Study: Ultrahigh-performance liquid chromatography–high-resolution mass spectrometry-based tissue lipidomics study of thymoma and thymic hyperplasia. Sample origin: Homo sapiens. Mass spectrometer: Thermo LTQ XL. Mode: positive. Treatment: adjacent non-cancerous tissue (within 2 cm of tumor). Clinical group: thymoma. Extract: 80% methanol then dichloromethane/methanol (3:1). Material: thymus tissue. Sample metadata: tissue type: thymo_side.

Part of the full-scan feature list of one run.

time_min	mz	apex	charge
7.19	759.871	1.6e4	2
7.19	794.550	1.2e4	-
7.19	764.673	1.2e4	-
7.19	759.916	1.1e4	2
7.19	760.876	1.0e4	-
7.19	758.023	9.8e3	-
7.19	812.540	9.8e3	1
7.19	760.035	9.5e3	3
7.19	752.722	7.6e3	-
7.20	189.645	6.4e4	2
7.20	758.487	6.3e4	1
7.20	758.345	3.2e4	2
7.20	189.895	2.7e4	-
7.20	759.720	2.7e4	1
7.20	758.338	2.6e4	2
7.20	1172.827	2.5e4	1
7.20	758.868	2.4e4	3
7.20	198.651	2.2e4	-
7.20	758.172	1.9e4	-
7.20	758.080	1.5e4	-
7.20	759.136	1.5e4	1
7.20	758.140	1.4e4	-
7.20	760.194	1.4e4	-
7.20	759.262	1.3e4	2
7.20	758.053	1.3e4	1
7.20	757.947	1.2e4	-
7.20	759.231	1.2e4	-
7.20	761.552	1.2e4	-
7.20	757.960	1.2e4	3
7.20	761.122	1.1e4	3
7.20	759.940	1.1e4	-
7.20	1148.335	1.0e4	-
7.20	760.305	7.8e3	3
7.22	784.614	7.1e4	-
7.22	759.479	5.5e4	1
7.22	759.646	4.6e4	1
7.22	874.534	3.8e4	-
7.22	273.493	2.8e4	-
7.22	758.811	2.8e4	1
7.22	198.654	2.5e4	-
7.22	796.521	2.1e4	-
7.22	759.747	2.1e4	1
7.22	758.322	2.1e4	1
7.22	758.891	2.1e4	3
7.22	760.675	2.0e4	3
7.22	758.187	1.9e4	-
7.22	759.251	1.7e4	2
7.22	758.257	1.6e4	-
7.22	770.559	1.4e4	-
7.22	429.345	1.4e4	-
7.22	761.063	8.3e3	-
7.22	315.438	7.5e3	-
7.23	759.617	7.3e4	1
7.23	759.517	6.2e4	1
7.23	759.793	2.1e4	1
7.23	759.399	1.9e4	-
7.23	718.593	1.6e4	-
7.23	1185.335	1.4e4	2
7.23	759.075	1.4e4	-
7.23	966.021	1.2e4	-
7.23	1171.837	1.1e4	-
7.23	198.645	1.1e4	-
7.23	757.659	1.0e4	-
7.23	761.040	9.9e3	-
7.23	760.830	9.9e3	2
7.23	192.984	8.2e3	-
7.23	196.682	6.7e3	-
7.25	784.543	6.4e4	1
7.25	758.717	4.1e4	-
7.25	196.760	3.7e4	-
7.25	784.526	3.0e4	1
7.25	820.582	1.5e4	-
7.25	759.957	1.2e4	-
7.25	784.734	1.2e4	-
7.25	760.222	1.2e4	2
7.25	241.508	8.7e3	-
7.25	842.519	6.2e3	-
7.26	837.543	5.8e4	1
7.26	760.598	5.1e4	-
7.26	758.835	2.0e4	-
7.26	794.602	1.8e4	-
7.26	192.855	1.4e4	-
7.26	759.767	1.3e4	-
7.26	1162.343	7.3e3	-
7.26	171.352	6.5e3	-
7.28	717.589	3.7e4	-
7.28	759.519	3.4e4	-
7.28	196.148	2.1e4	-
7.28	690.505	1.6e4	-
7.28	785.650	1.4e4	-
7.28	822.537	1.1e4	-
7.28	761.252	8.7e3	-
7.28	759.366	8.6e3	-
7.28	171.463	8.3e3	-
7.29	807.567	1.8e4	-
7.29	785.487	1.3e4	-
7.29	783.067	1.2e4	-
7.29	196.399	1.1e4	-
7.29	192.977	6.4e3	-
7.31	784.625	7.6e4	1
7.31	785.617	4.5e4	1
7.31	784.529	2.9e4	1
7.31	784.672	2.3e4	1
7.31	784.504	2.2e4	1
7.31	198.656	2.0e4	-
7.31	784.698	1.5e4	-
7.31	942.521	6.8e3	-
7.32	784.690	1.9e4	-
7.32	784.660	1.6e4	-
7.32	784.497	1.6e4	1
7.32	784.472	1.3e4	-
7.32	736.585	7.7e3	-
7.34	806.563	4.1e4	-
7.34	774.526	7.3e3	-
7.34	740.545	7.2e3	-
7.34	706.534	6.8e3	-
7.35	792.586	6.5e4	1
7.35	196.764	2.0e4	-
7.35	767.556	1.3e4	-
7.35	758.400	1.0e4	-
7.35	784.719	1.0e4	-
7.35	730.573	1.0e4	1
7.35	900.550	8.5e3	1
7.37	784.673	1.3e4	-
7.37	784.462	8.3e3	-
7.37	1024.719	6.3e3	-
7.38	784.556	5.6e4	1
7.38	706.559	6.5e3	-
7.40	196.761	1.6e4	-
7.41	818.602	5.1e4	1
7.41	727.571	1.3e4	1
7.41	775.551	1.1e4	-
7.41	612.591	7.0e3	-
7.41	756.590	6.3e3	-
7.43	705.560	1.9e4	1
7.43	705.624	1.5e4	-
7.43	706.614	9.9e3	-
7.45	632.523	4.8e4	1
7.45	854.572	2.1e4	1
7.45	705.638	8.6e3	-
7.46	660.554	2.4e4	-
7.46	705.529	9.5e3	-
7.46	705.649	9.0e3	-
7.48	904.534	7.5e3	1
7.51	933.621	3.1e4	1
7.51	744.552	2.9e4	-
7.51	758.539	2.5e4	-
7.51	661.557	1.2e4	-
7.51	748.583	1.0e4	1
7.53	100.734	3.0e4	-
7.53	909.542	2.6e4	-
7.53	705.572	2.3e4	1
7.53	627.533	2.0e4	1
7.54	196.762	1.4e4	-
7.54	860.612	1.2e4	1
7.54	864.594	7.6e3	-
7.56	887.561	2.8e4	1
7.56	745.556	9.7e3	-
7.56	569.559	6.3e3	-
7.57	932.619	5.0e4	-
7.57	824.613	3.6e4	1
7.57	524.501	2.1e4	-
7.57	957.523	1.8e4	1
7.57	930.603	9.3e3	1
7.57	904.522	7.6e3	-
7.57	562.529	7.2e3	-
7.59	910.545	1.1e4	-
7.59	731.604	7.7e3	-
7.59	904.688	7.1e3	-
7.62	103.111	2.5e4	-
7.62	792.550	2.4e4	1
7.62	784.700	8.1e3	1
7.62	784.718	7.6e3	1
7.64	889.567	7.9e3	-
7.64	494.564	7.6e3	1
7.64	112.050	6.4e3	-
7.65	784.610	5.3e4	1
7.65	785.615	2.9e4	-
7.65	766.570	1.5e4	1
7.65	716.487	7.3e3	-
7.65	784.439	6.6e3	3
7.67	784.634	2.1e4	1
7.67	784.527	1.5e4	-
7.67	544.455	8.3e3	-
7.69	784.554	3.4e4	-
7.69	784.664	1.4e4	-
7.69	785.654	8.4e3	-
7.69	785.514	7.7e3	-
7.69	784.408	6.7e3	3
7.69	784.427	6.6e3	3
7.70	784.690	1.1e4	1
7.70	784.498	1.1e4	-
7.70	738.502	9.7e3	1
7.70	575.462	7.0e3	1
7.72	562.527	7.9e3	-
7.72	172.133	7.5e3	-
7.73	785.539	1.2e4	1
7.73	720.597	6.7e3	-
7.73	780.632	6.7e3	-
7.75	785.555	1.6e4	-
